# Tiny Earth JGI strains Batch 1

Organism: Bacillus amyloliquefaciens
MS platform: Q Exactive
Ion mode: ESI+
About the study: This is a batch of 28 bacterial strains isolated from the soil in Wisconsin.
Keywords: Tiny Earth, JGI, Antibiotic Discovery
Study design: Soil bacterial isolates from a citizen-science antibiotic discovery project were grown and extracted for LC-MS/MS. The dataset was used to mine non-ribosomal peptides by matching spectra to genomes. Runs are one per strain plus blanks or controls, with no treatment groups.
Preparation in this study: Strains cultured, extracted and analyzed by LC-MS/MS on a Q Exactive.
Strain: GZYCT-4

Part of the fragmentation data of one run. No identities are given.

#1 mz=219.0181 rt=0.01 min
strong (>30%): 98.976 116.986
medium (5-30%): 134.997 177.008 177.034
weak (<5%): 132.959 155.082 164.953 181.211 195.018

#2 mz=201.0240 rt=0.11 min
strong (>30%): 144.998 187.009
medium (5-30%): 130.982 168.998
weak (<5%): 116.967 126.987 158.963 158.977 164.953

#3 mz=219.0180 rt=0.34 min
strong (>30%): 98.976 116.986
medium (5-30%): 134.997 177.008 177.034 195.018
weak (<5%): 56.966 95.050 121.837 141.001 158.996

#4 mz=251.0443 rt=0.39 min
strong (>30%): 98.976 116.986 177.008
medium (5-30%): 110.072 134.997 158.997 166.062 195.018 223.156
weak (<5%): 55.920 86.097 105.146 111.935 117.988 164.188 178.135 191.023 191.972 233.102

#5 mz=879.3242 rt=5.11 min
strong (>30%): 317.082 335.092 359.092
medium (5-30%): 377.103 559.190
weak (<5%): 73.101 89.115 106.939 110.029 120.899 262.242 276.865 289.720 353.180 490.153 665.355 690.487

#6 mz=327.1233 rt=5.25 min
strong (>30%): 70.066 98.976 116.986 255.066 285.059 303.069 313.108
medium (5-30%): 134.997 237.055 295.097
weak (<5%): 56.966 71.069 86.097 89.061 95.017 110.072 116.071 229.156 267.047 267.101 271.097 273.075

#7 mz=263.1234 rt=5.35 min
strong (>30%): 116.071 120.081
medium (5-30%): 70.066

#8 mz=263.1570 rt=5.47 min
strong (>30%): 116.071 120.081
medium (5-30%): 70.066

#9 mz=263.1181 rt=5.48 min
strong (>30%): 116.071 120.081
medium (5-30%): 70.066
weak (<5%): 103.055

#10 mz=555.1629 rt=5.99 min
strong (>30%): 70.066 285.059 303.069 327.069 345.080
medium (5-30%): 71.069 212.103 229.155 230.158 244.130 255.065 495.142
weak (<5%): 86.097 114.137 183.150 214.251 231.161 237.056 245.114 267.048 441.253 504.154

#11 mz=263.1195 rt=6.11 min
strong (>30%): 116.071 120.081
medium (5-30%): 70.066

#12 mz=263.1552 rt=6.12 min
strong (>30%): 116.071 120.081
medium (5-30%): 70.066

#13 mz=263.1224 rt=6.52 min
strong (>30%): 116.071 120.081
medium (5-30%): 70.066

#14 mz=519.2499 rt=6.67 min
strong (>30%): 98.976 327.124
medium (5-30%): 70.066 116.986 167.056 285.113 299.062 309.113 345.134
weak (<5%): 72.968 122.842 183.085 192.203 307.826 317.077 338.696 379.138

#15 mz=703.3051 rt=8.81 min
strong (>30%): 683.298
medium (5-30%): 70.066 181.838 225.809 283.782 388.144 538.225 637.296 703.302
weak (<5%): 141.914 192.093 228.135

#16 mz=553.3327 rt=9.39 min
strong (>30%): 440.200
medium (5-30%): 70.066 195.075 229.155 296.138 297.141 342.143 343.146 439.195
weak (<5%): 86.097 116.071 183.150 188.069 196.078 211.145 212.104 244.129 324.133 325.137 326.209 438.211 440.295

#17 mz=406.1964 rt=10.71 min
strong (>30%): 307.127 406.196
medium (5-30%): 70.066 120.081
weak (<5%): 86.097 101.889 110.072 120.077 126.076 135.171 155.174 163.018 210.075 237.121 385.375

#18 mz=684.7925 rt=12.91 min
strong (>30%): 67.055 79.055 81.071 91.055 93.071 95.086 105.070 117.070 121.102 129.070 131.086 143.086 155.086 167.086 169.102 349.217 350.220 351.223 367.228 368.231 369.234 405.175

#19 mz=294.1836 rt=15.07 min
strong (>30%): 261.149 276.173 294.183
weak (<5%): 205.086 219.102 233.118 233.154 279.160

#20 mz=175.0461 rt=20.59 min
strong (>30%): 119.020
medium (5-30%): 101.009 137.030 161.030
weak (<5%): 82.998 98.976 116.986 133.035 151.046 161.041

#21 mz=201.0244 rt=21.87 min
strong (>30%): 144.998 187.009
medium (5-30%): 130.982 168.998
weak (<5%): 86.097 116.967 126.987 158.963 158.977 160.974 164.953 171.014 173.129 201.025

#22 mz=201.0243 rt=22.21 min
strong (>30%): 144.998 187.009
medium (5-30%): 130.982 168.998
weak (<5%): 60.045 86.097 116.967 158.964 158.977 164.953 182.963

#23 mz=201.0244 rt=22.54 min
strong (>30%): 144.998 187.009
medium (5-30%): 130.982 168.998
weak (<5%): 86.097 116.967 126.987 158.964 158.977 164.953

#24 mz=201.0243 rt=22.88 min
strong (>30%): 144.998 187.009
medium (5-30%): 130.982 168.998
weak (<5%): 86.097 116.967 126.987 140.952 158.963 158.977 164.953
